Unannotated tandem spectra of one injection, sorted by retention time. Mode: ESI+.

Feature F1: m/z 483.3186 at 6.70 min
481.328 100
446.784 2
446.288 4
397.277 3
334.246 2
333.244 6
315.228 3
313.281 2
309.295 4
308.300 6
189.130 3
185.137 2
184.075 3
149.135 3
149.099 5
145.107 3
119.090 2
95.090 3

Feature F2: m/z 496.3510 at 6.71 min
479.334 1
478.334 4
314.279 1
313.276 6
258.112 2
185.080 6
184.077 100
166.066 1
125.004 6
105.115 2
104.111 24
86.101 5

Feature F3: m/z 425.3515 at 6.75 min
354.207 7
353.201 15
336.193 8
335.191 22
257.191 7
203.144 8
191.111 6
190.134 7
189.130 45
176.119 6
175.116 16
165.095 6
150.104 8
149.136 6
149.100 100
135.120 5
123.122 6
85.033 22

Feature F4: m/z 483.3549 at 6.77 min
481.329 100
480.275 8
465.341 5
464.283 6
463.284 8
397.273 6
340.298 6
339.293 9
333.244 10
313.281 5
308.299 8

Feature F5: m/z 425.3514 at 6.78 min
355.261 5
354.213 5
335.188 7
309.260 11
215.182 5
203.148 16
191.109 7
190.136 5
189.131 32
175.114 14
174.106 7
151.080 8
150.103 12
149.137 6
149.100 100
147.121 9
133.104 5
85.033 6

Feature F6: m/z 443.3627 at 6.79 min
425.337 6
203.145 15
201.129 6
191.113 7
190.135 9
189.130 62
175.114 14
159.122 7
151.079 9
150.103 11
149.135 5
149.100 100
135.121 8
123.121 7
121.106 7
109.104 5
107.090 5
81.074 5

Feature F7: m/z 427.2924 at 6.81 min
425.344 6
424.346 7
355.216 9
338.211 7
337.208 17
203.146 11
201.129 4
190.136 6
189.131 38
175.115 9
150.104 7
149.100 100
133.108 5
123.122 5
121.105 5
107.090 5
105.076 5
85.032 8

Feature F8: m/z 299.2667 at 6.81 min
163.152 20
161.136 25
149.137 32
147.121 44
135.121 43
133.105 41
123.121 25
121.105 50
119.090 30
109.106 57
107.089 42
105.074 21
97.106 36
95.090 100
93.075 36
83.090 38
81.075 47
79.059 21

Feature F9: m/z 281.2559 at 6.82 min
161.136 32
149.136 28
147.121 38
135.121 39
133.105 52
123.120 24
121.106 43
119.091 34
109.106 60
107.090 53
105.075 34
97.105 32
95.090 100
93.075 41
83.091 39
81.075 85
69.076 24
67.061 28

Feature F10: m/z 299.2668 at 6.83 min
163.152 29
161.136 29
149.136 34
147.120 47
135.121 53
133.106 56
123.121 27
121.106 50
119.090 31
109.106 69
107.090 48
105.074 26
97.106 45
95.090 100
93.075 35
83.091 43
81.075 67
79.059 20

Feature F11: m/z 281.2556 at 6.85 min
161.135 23
147.120 24
135.120 29
133.106 39
123.121 26
121.106 29
119.090 31
109.106 66
107.090 27
105.074 30
97.106 37
95.090 100
93.074 41
83.090 42
81.075 64
79.060 25
69.076 26
67.061 23

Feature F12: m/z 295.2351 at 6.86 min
179.147 84
163.117 32
161.137 43
153.132 24
151.116 100
135.122 38
133.105 40
121.106 41
119.091 34
109.106 47
107.090 59
105.075 49
95.090 93
95.055 24
93.075 73
91.060 28
81.075 43
79.060 33

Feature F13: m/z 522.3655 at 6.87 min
519.314 1
505.350 1
504.347 3
340.296 1
339.294 4
258.113 3
185.081 5
184.077 100
131.076 2
125.004 6
105.116 2
104.112 22
86.100 3

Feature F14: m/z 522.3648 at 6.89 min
522.357 19
520.321 1
519.795 2
519.304 3
505.347 1
504.345 3
340.292 1
339.293 3
258.115 3
185.081 6
184.077 100
166.068 1
131.076 2
125.004 6
105.115 1
104.112 22
103.081 1
86.101 4

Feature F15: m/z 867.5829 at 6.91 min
796.547 37
795.545 91
132.078 24
131.074 100
103.080 24

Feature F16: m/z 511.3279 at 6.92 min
509.288 100
497.368 31
495.349 23
487.332 26
482.320 48
477.272 27
476.321 33
475.807 62
475.305 78
419.233 35
319.245 24
233.179 44
155.020 25
131.076 38
117.096 24
115.076 28
103.042 23
99.085 28

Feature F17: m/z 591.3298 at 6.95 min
589.369 2
588.338 1
468.243 1
467.236 4
466.235 16
304.176 4
303.172 17
302.160 19
301.157 100
300.146 2
299.142 6
273.160 1
214.052 3
181.109 3
180.105 35
124.080 2

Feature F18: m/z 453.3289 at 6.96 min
451.269 13
389.216 9
361.270 15
357.283 10
187.156 9
177.095 9
175.153 10
173.133 10
165.095 12
159.117 10
137.064 21
123.047 11
121.108 14
119.090 10
115.042 100
106.071 10
95.093 10

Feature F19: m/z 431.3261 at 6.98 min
429.301 12
413.308 21
355.268 16
337.204 13
273.224 13
272.211 26
271.208 100
255.215 13
254.204 17
253.198 91
177.093 13
175.118 12
159.122 13
157.105 25
147.121 19
137.063 18
133.106 12
121.105 12

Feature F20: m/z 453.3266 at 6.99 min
358.288 30
317.248 56
271.209 34
191.111 27
187.149 36
177.094 30
175.151 28
165.095 73
161.135 37
159.119 51
151.081 53
149.138 56
147.120 43
137.136 27
137.063 100
121.105 28
115.041 78
95.091 40

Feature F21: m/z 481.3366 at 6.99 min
481.330 100
479.302 2
319.257 1
318.253 7
317.247 20
224.093 2
188.043 1
187.041 9
184.077 4
181.033 1
165.094 2
161.136 1
159.122 1
149.098 2
139.084 1
125.005 2
104.112 6
103.044 1

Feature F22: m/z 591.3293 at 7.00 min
589.336 2
588.336 2
467.237 4
466.235 12
304.175 4
303.171 20
302.161 22
301.157 100
300.140 2
299.142 9
293.210 1
215.056 1
214.051 4
181.109 6
180.106 38
131.074 2
124.080 3

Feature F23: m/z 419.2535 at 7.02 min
399.325 15
369.201 11
237.115 10
231.105 14
198.087 11
197.083 100
195.103 13
169.090 15
161.136 17
149.137 12
147.120 11
146.986 13
135.121 23
133.105 12
123.120 13
121.106 11
107.090 12
95.090 12

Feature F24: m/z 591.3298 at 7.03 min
589.368 1
589.320 1
588.332 1
467.236 4
466.234 12
317.204 2
304.177 4
303.172 19
302.160 22
301.157 100
300.145 4
299.141 22
214.053 3
181.108 3
180.106 37
147.120 1
131.074 8
124.079 2

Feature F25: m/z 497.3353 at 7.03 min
495.311 100
479.318 14
258.117 29
184.077 20
155.013 15
124.043 18

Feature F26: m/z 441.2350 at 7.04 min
439.290 17
203.148 17
194.109 13
189.131 21
165.095 42
161.138 30
159.121 14
151.079 16
150.103 15
149.099 100
145.105 12
144.085 18
133.105 19
123.123 19
121.105 15
109.105 12
105.074 15
95.090 14

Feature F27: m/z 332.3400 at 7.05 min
241.277 18
240.272 100
92.064 3
91.059 62

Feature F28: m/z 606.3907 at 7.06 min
603.414 11
603.350 9
589.448 10
571.875 9
571.371 32
570.871 64
570.369 100
539.273 10
521.268 9
259.143 9
230.123 16
201.099 9
190.958 9
189.118 12
142.940 16
133.090 10
131.075 98
103.080 25

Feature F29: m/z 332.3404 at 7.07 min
242.281 1
241.275 13
240.272 100
92.062 7
91.059 83

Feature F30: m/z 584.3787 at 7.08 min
549.856 9
549.360 18
548.856 67
548.355 100
464.220 8
403.231 10
385.216 8
299.138 15
279.234 10
230.122 16
201.097 9
194.111 8
175.135 10
146.066 9
133.088 8
131.074 64
117.096 18
103.081 17

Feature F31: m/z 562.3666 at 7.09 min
560.381 7
559.350 9
527.843 7
527.354 25
526.846 57
526.341 100
509.310 6
327.186 8
230.119 14
201.101 9
194.111 7
189.114 6
146.064 8
132.079 9
131.074 71
117.093 13
103.078 16
59.057 9

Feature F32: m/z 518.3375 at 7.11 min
516.365 16
516.307 9
515.375 32
515.324 23
500.381 9
491.301 12
483.316 11
482.817 25
482.314 100
433.272 8
433.225 11
230.119 8
184.077 20
175.137 12
131.075 30
117.097 13
103.078 11
103.043 10

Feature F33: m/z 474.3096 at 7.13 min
471.308 7
439.294 24
438.792 52
438.289 100
345.196 7
288.162 8
223.137 8
201.101 18
194.110 12
181.084 8
175.151 7
165.091 13
149.105 8
147.120 9
139.030 8
131.075 12
107.091 8
95.092 9

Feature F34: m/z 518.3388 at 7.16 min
516.370 60
516.315 38
516.268 32
515.368 100
515.322 49
515.274 41
491.299 82
489.322 57
482.817 61
482.318 94
433.243 88
375.201 61
317.165 39
313.197 29
184.075 56
175.138 42
117.095 61
87.050 57

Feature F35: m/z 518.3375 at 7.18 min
516.362 46
516.316 69
515.372 85
515.329 61
491.285 38
490.336 38
489.834 46
489.311 60
482.312 49
433.239 52
375.201 100
317.155 34
313.201 47
184.075 61
133.105 34
131.073 32
117.095 69
103.043 45

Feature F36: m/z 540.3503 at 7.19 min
535.307 45
511.844 54
511.328 66
505.334 71
504.835 100
504.325 58
497.359 91
495.338 64
477.270 51
419.227 69
362.190 40
361.179 42
299.264 65
162.911 47
145.091 68
131.074 60
117.095 76
99.087 42

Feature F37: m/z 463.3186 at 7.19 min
461.273 13
460.333 6
451.274 11
433.270 12
415.255 8
403.225 8
205.122 7
191.111 8
187.152 6
175.112 5
165.094 7
161.134 9
159.122 8
152.083 17
151.080 100
149.100 8
147.121 5
131.074 37

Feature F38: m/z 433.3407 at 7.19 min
416.326 8
415.322 21
413.343 6
357.280 7
274.225 24
273.225 93
256.217 23
255.213 100
173.135 10
161.137 17
159.122 8
151.078 6
147.120 12
145.104 8
135.119 6
133.106 5
121.105 6
109.105 6

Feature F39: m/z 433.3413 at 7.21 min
416.325 7
415.322 23
413.340 6
357.280 7
274.227 24
273.224 98
256.216 24
255.214 100
175.152 7
173.137 11
161.136 19
159.120 10
147.121 20
135.122 6
133.106 6
123.049 6
121.105 6
95.089 6

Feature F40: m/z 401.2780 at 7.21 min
205.126 11
192.114 7
191.109 37
177.095 11
175.118 4
165.094 3
163.115 4
161.137 4
159.120 4
152.083 13
151.079 100
149.135 8
147.120 4
135.121 10
121.106 4
109.104 4
107.090 7
95.089 3

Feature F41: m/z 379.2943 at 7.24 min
362.276 7
361.277 22
353.203 7
333.280 6
163.083 7
151.080 6
149.065 5
137.063 13
124.051 8
123.049 100
120.068 5
111.049 4

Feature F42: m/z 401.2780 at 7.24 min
353.208 11
257.227 7
215.183 7
205.127 20
203.181 7
191.110 50
177.093 19
161.137 10
152.082 13
151.080 100
149.137 10
147.121 9
145.103 9
135.120 15
135.086 10
121.107 9
109.105 10
95.089 7

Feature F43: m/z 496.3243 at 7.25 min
494.294 39
493.299 71
467.309 43
389.256 48
389.218 48
184.077 44
165.095 65
161.137 30
155.015 100
133.105 29
124.046 48

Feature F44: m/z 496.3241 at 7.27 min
494.301 43
493.301 41
467.817 39
467.316 73
447.253 52
339.221 37
175.151 55
155.013 100
109.108 44

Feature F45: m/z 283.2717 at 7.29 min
163.152 45
153.132 31
149.137 84
139.115 47
135.121 100
125.101 30
121.106 97
111.084 34
109.105 36
107.090 88
97.106 66
97.070 69
95.090 68
93.075 79
83.091 68
81.075 56
79.060 29
69.076 38

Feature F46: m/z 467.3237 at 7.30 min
465.302 11
464.311 4
357.228 4
339.224 3
318.251 17
317.248 100
317.202 3
194.132 6
193.121 3
155.016 3
151.079 7
149.100 5
120.085 4

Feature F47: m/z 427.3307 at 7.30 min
375.246 5
357.234 18
340.225 4
339.224 23
205.125 11
203.110 3
192.113 4
191.109 21
177.095 5
175.115 3
165.096 6
152.083 9
151.079 100
149.100 4
135.120 6
123.085 4
121.106 3
95.091 3

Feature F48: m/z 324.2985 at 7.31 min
307.268 33
306.281 98
161.136 19
147.121 21
135.120 24
133.106 26
123.120 21
121.105 39
109.106 64
107.090 23
105.074 24
95.091 100
93.075 38
91.060 20
81.076 74
79.059 20
69.076 20
67.060 25

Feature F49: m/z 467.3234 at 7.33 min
465.300 33
464.304 6
413.342 11
318.251 10
317.248 100
194.130 8
151.081 18
149.100 13
120.085 12

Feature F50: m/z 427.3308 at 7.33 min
413.344 4
375.242 6
357.235 24
340.232 5
339.220 34
321.213 6
205.126 10
191.111 23
177.096 8
165.095 15
161.137 4
152.084 8
151.079 100
149.136 4
135.119 6
121.106 4
107.092 4
95.090 4

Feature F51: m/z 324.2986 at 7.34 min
307.267 29
306.281 73
186.225 95
147.120 25
133.106 26
123.122 19
121.105 21
119.090 20
109.106 51
107.090 26
105.074 17
95.090 100
93.075 30
91.059 19
83.090 16
81.075 72
79.060 22
67.060 25

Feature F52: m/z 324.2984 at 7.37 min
307.269 2
306.283 7
187.229 7
186.225 100
184.210 12
147.120 2
135.121 1
133.106 2
121.105 2
109.106 5
107.090 2
95.090 9
93.075 3
85.106 2
81.075 7
79.060 2
67.061 3
62.067 1

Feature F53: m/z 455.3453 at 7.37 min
453.263 9
363.289 17
357.232 11
189.168 8
187.153 10
165.095 10
151.082 8
149.101 11
147.121 9
123.120 13
119.090 16
115.041 100
107.091 15
95.089 11

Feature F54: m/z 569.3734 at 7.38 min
540.363 26
535.313 26
533.860 16
533.350 24
477.268 15
419.227 19
389.248 22
371.243 14
361.187 27
303.144 17
233.175 17
175.136 27
165.095 100
131.075 25
117.095 51
103.044 23
99.086 18
87.049 23

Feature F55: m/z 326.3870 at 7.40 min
187.228 13
186.225 100
184.210 9
95.090 4
81.076 3

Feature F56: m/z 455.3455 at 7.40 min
453.254 42
165.096 77
147.121 58
121.106 60
119.089 31
115.040 100
109.106 44

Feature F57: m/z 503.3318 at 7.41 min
501.352 17
500.381 15
500.347 5
468.810 8
468.312 26
467.813 73
467.310 100
259.142 10
255.157 5
201.100 7
181.088 5
175.137 4
131.074 25
103.077 6

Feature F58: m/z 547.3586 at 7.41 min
545.371 19
545.316 19
524.328 19
523.341 34
518.849 44
518.348 38
511.337 18
505.331 19
491.282 36
487.283 38
433.238 43
375.195 44
317.157 29
184.077 100
157.128 21
117.095 57
104.111 22
103.043 44

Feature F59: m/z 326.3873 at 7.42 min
306.281 3
187.228 11
186.225 100
184.209 12
109.105 2
95.090 6
81.075 4

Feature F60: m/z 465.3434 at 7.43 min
463.307 37
427.360 51
294.312 25
189.130 51
187.152 24
166.097 29
165.095 100
165.062 27
162.913 23
161.137 26
153.060 23
151.080 27
149.134 36
149.099 44
107.090 24
95.091 32

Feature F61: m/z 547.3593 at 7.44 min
545.343 30
523.330 23
518.843 28
518.340 23
511.329 29
491.277 46
487.277 35
435.251 21
433.243 29
389.251 28
375.201 23
331.211 27
184.077 100
175.139 24
131.074 31
117.094 33
104.113 35
103.043 38

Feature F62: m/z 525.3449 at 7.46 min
506.348 6
505.298 6
497.337 5
496.840 12
496.332 11
447.285 4
429.285 5
389.216 8
341.308 12
331.170 4
255.159 5
185.082 7
184.077 100
125.003 4
117.095 4
117.059 5
104.111 16
86.104 5

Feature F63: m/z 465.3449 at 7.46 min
463.292 5
294.318 8
189.135 6
177.092 9
166.096 6
165.095 100
165.059 6
161.136 7
149.135 5
149.101 7
147.122 5
137.101 5
135.125 5
133.106 6
120.083 6
95.093 5

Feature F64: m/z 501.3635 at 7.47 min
501.358 100
499.378 16
499.345 8
499.285 3
467.810 5
467.311 16
131.074 2
117.095 3

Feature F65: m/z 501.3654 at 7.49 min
499.375 100
498.364 19
467.812 35
467.312 64
208.103 19

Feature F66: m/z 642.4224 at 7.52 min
613.918 15
607.398 50
606.899 48
606.393 89
470.374 28
469.363 79
369.156 15
333.154 15
313.200 15
233.174 14
199.026 14
189.116 22
175.136 30
166.097 20
165.095 84
131.074 100
117.095 44
103.080 17

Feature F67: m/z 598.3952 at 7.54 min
595.294 12
563.882 12
563.376 35
562.872 48
562.370 100
477.266 15
462.266 21
429.284 11
419.220 11
337.256 10
279.239 18
261.226 11
175.136 22
131.074 76
117.095 35
107.090 10
103.081 10
95.090 9

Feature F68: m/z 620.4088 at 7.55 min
617.413 37
585.389 37
584.883 87
584.385 100
579.339 29
540.008 49
477.997 24
463.249 26
371.213 28
347.168 26
313.201 26
233.182 51
175.137 72
131.075 79
117.095 87
115.080 25
103.044 32
99.083 39

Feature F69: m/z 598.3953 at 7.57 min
595.294 29
593.354 32
569.880 33
569.375 33
562.873 54
562.375 68
477.267 26
457.332 38
429.291 26
419.225 46
361.184 49
303.144 25
255.160 24
233.177 45
175.135 64
131.074 55
117.096 100
103.043 27

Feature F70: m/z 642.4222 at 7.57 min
623.360 76
613.908 46
613.402 62
606.385 43
469.366 82
449.233 60
392.201 42
391.195 58
371.240 41
333.244 96
333.152 53
313.204 56
175.137 100
165.094 73
133.093 43
131.076 64
117.095 99
103.042 53

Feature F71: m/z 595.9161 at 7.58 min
594.347 17
593.347 28
569.886 19
569.383 18
562.372 37
535.307 19
477.272 19
419.226 22
389.246 18
361.185 21
331.214 17
233.177 28
205.109 21
175.136 63
131.073 31
117.095 100
103.043 22
87.049 28

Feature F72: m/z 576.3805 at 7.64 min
549.328 51
548.369 32
547.874 62
547.360 85
540.363 42
491.286 64
433.240 77
429.292 30
375.203 50
331.217 35
313.200 56
276.064 65
175.137 56
157.108 31
131.076 31
117.095 83
103.044 100
87.051 46

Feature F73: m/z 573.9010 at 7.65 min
547.864 49
547.368 51
491.283 66
433.238 62
375.198 35
317.158 42
313.201 32
276.065 36
175.137 94
161.083 36
157.125 51
157.107 46
133.092 39
131.074 52
117.095 100
115.080 41
103.044 47
99.086 35

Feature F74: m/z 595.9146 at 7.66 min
593.340 37
569.883 56
569.376 47
562.371 31
535.317 39
477.262 35
462.266 54
419.350 30
419.225 59
389.248 37
361.185 46
337.250 28
313.202 28
309.244 40
175.139 81
117.095 100
103.044 56
87.051 34

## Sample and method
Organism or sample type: Mus musculus
Mass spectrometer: impact
Material: feces
Latitude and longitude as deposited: 32.84 N, 117.26 W
Health: healthy
Time: day 90 post-infection
Extract: 50% methanol
Treatment: uninfected control
Infection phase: post
Method: LC-MS C18 positive ESI, maXis Impact
